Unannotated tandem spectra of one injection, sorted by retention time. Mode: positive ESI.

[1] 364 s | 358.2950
peak_mz: [115.965, 117.960, 184.073, 276.048, 342.197, 343.203]
relInt: [50, 71, 46, 29, 100, 32]

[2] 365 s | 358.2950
peak_mz: [115.964, 117.959, 132.168, 184.073, 342.196]
relInt: [92, 37, 29, 40, 100]

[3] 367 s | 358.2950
peak_mz: [74.938, 76.933, 96.059, 111.037, 115.964, 117.960, 184.073, 213.933, 342.196, 344.942]
relInt: [27, 25, 21, 24, 92, 54, 100, 23, 86, 24]

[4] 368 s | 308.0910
peak_mz: [59.931, 67.055, 70.010, 174.901, 192.911, 202.896, 220.907, 225.911, 243.922, 256.881]
relInt: [25, 21, 100, 28, 30, 35, 81, 27, 21, 27]

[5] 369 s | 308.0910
peak_mz: [59.931, 70.009, 174.901, 192.912, 202.895, 209.825, 220.906, 255.731, 256.881, 257.878, 280.895, 285.872, 291.857]
relInt: [20, 47, 19, 27, 30, 16, 100, 16, 19, 22, 19, 27, 16]

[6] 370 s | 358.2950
peak_mz: [57.935, 115.964, 117.960, 131.085, 184.074, 196.852, 219.853, 342.197]
relInt: [41, 77, 77, 40, 58, 39, 40, 100]

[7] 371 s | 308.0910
peak_mz: [59.931, 70.008, 163.004, 192.911, 202.895, 220.905, 284.877]
relInt: [38, 100, 22, 43, 48, 75, 22]

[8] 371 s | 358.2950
peak_mz: [74.938, 115.964, 117.960, 166.074, 184.074, 264.271, 342.197, 343.201]
relInt: [24, 49, 83, 21, 100, 22, 51, 28]

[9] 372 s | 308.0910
peak_mz: [55.072, 59.050, 59.931, 70.009, 174.900, 192.788, 202.897, 220.906, 225.912, 243.922, 257.877]
relInt: [19, 22, 31, 100, 27, 21, 24, 93, 29, 30, 34]

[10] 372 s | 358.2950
peak_mz: [55.976, 74.938, 76.934, 113.144, 115.964, 117.960, 156.834, 183.116, 184.074, 340.163, 342.194]
relInt: [20, 24, 24, 23, 88, 100, 23, 22, 98, 25, 58]

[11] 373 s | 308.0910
peak_mz: [57.935, 59.931, 70.010, 74.987, 78.924, 114.108, 174.901, 202.895, 220.907, 255.159, 257.876, 278.162, 284.878, 285.872]
relInt: [23, 19, 100, 18, 19, 17, 23, 21, 87, 19, 39, 18, 25, 24]

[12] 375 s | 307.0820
peak_mz: [57.936, 70.052, 70.055, 89.060, 113.870, 136.117, 177.884, 182.889, 199.891, 217.902, 237.870, 242.876, 243.883, 255.855, 255.881, 260.884, 278.899, 283.875]
relInt: [75, 9, 20, 7, 7, 7, 6, 13, 39, 8, 9, 8, 6, 11, 100, 8, 32, 45]

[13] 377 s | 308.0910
peak_mz: [59.931, 67.037, 68.079, 70.010, 84.961, 192.911, 202.895, 220.906, 221.835, 243.922]
relInt: [24, 19, 18, 100, 19, 28, 29, 75, 20, 28]

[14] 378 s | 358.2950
peak_mz: [57.071, 57.949, 68.007, 74.938, 75.106, 76.933, 82.115, 105.975, 115.964, 117.960, 184.073, 238.045, 335.818, 342.197]
relInt: [29, 22, 23, 33, 21, 27, 20, 22, 36, 100, 44, 23, 36, 97]

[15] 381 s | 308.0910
peak_mz: [59.931, 70.009, 70.012, 84.960, 151.901, 174.901, 192.912, 202.895, 207.930, 220.906, 257.878]
relInt: [27, 89, 27, 21, 21, 34, 29, 38, 28, 100, 25]

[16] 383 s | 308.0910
peak_mz: [53.042, 57.071, 59.931, 70.009, 70.012, 95.917, 97.969, 174.900, 192.912, 202.896, 214.896, 220.907, 243.921, 257.877, 285.872]
relInt: [21, 27, 30, 100, 20, 26, 22, 28, 31, 44, 23, 90, 31, 38, 35]

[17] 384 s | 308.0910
peak_mz: [59.931, 70.010, 81.070, 183.174, 192.912, 192.981, 202.896, 220.906, 225.914, 243.921, 257.878, 270.290, 285.871]
relInt: [19, 100, 22, 18, 27, 18, 32, 35, 24, 23, 19, 19, 29]

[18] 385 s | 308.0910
peak_mz: [59.931, 70.009, 94.976, 149.065, 192.911, 201.887, 202.896, 220.906, 243.922, 257.876]
relInt: [28, 100, 22, 19, 34, 20, 48, 87, 47, 30]

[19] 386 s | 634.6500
peak_mz: [86.097, 93.985, 101.080, 125.000, 171.161, 184.073, 233.759]
relInt: [49, 6, 7, 26, 5, 100, 6]

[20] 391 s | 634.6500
peak_mz: [86.097, 125.000, 184.073, 256.867, 322.180, 462.886]
relInt: [38, 21, 100, 6, 6, 7]

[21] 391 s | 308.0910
peak_mz: [59.931, 70.008, 70.012, 77.015, 174.902, 192.912, 194.844, 202.896, 220.907, 285.872]
relInt: [60, 90, 79, 44, 49, 85, 53, 78, 100, 65]

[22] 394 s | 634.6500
peak_mz: [57.021, 86.097, 125.000, 138.030, 184.073, 503.269, 525.016]
relInt: [6, 44, 23, 5, 100, 6, 7]

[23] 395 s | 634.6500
peak_mz: [86.097, 125.000, 184.073, 262.746, 365.080, 370.425, 385.948, 396.443, 449.914, 605.169]
relInt: [45, 19, 100, 6, 5, 5, 5, 5, 5, 5]

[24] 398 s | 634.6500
peak_mz: [83.024, 86.097, 125.000, 184.073, 277.986]
relInt: [4, 30, 19, 100, 4]

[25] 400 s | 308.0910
peak_mz: [64.088, 69.070, 70.010, 74.085, 174.900, 192.911, 202.896, 220.906, 225.912, 243.922]
relInt: [19, 24, 100, 17, 37, 25, 30, 43, 21, 28]

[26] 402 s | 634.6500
peak_mz: [53.992, 60.082, 86.097, 125.000, 184.073, 575.692]
relInt: [4, 5, 48, 29, 100, 5]

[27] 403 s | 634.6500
peak_mz: [60.082, 86.097, 104.107, 125.000, 184.073, 422.339]
relInt: [5, 39, 5, 17, 100, 4]

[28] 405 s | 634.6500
peak_mz: [86.097, 104.107, 125.000, 184.073]
relInt: [33, 5, 20, 100]

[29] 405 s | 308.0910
peak_mz: [70.010, 89.060, 138.036, 151.097, 174.901, 192.911, 202.896, 220.906, 243.921, 285.871, 291.253]
relInt: [91, 100, 21, 84, 26, 31, 24, 49, 36, 25, 37]

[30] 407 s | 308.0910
peak_mz: [57.935, 59.931, 70.008, 70.012, 71.086, 89.060, 125.089, 151.097, 170.028, 174.901, 202.895, 220.908, 229.800, 257.875]
relInt: [32, 34, 52, 65, 37, 42, 31, 100, 25, 57, 57, 54, 25, 42]

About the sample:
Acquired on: Q Exactive
This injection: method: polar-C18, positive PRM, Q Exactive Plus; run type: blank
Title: Massive UTEP BB Pos PRM 04192019
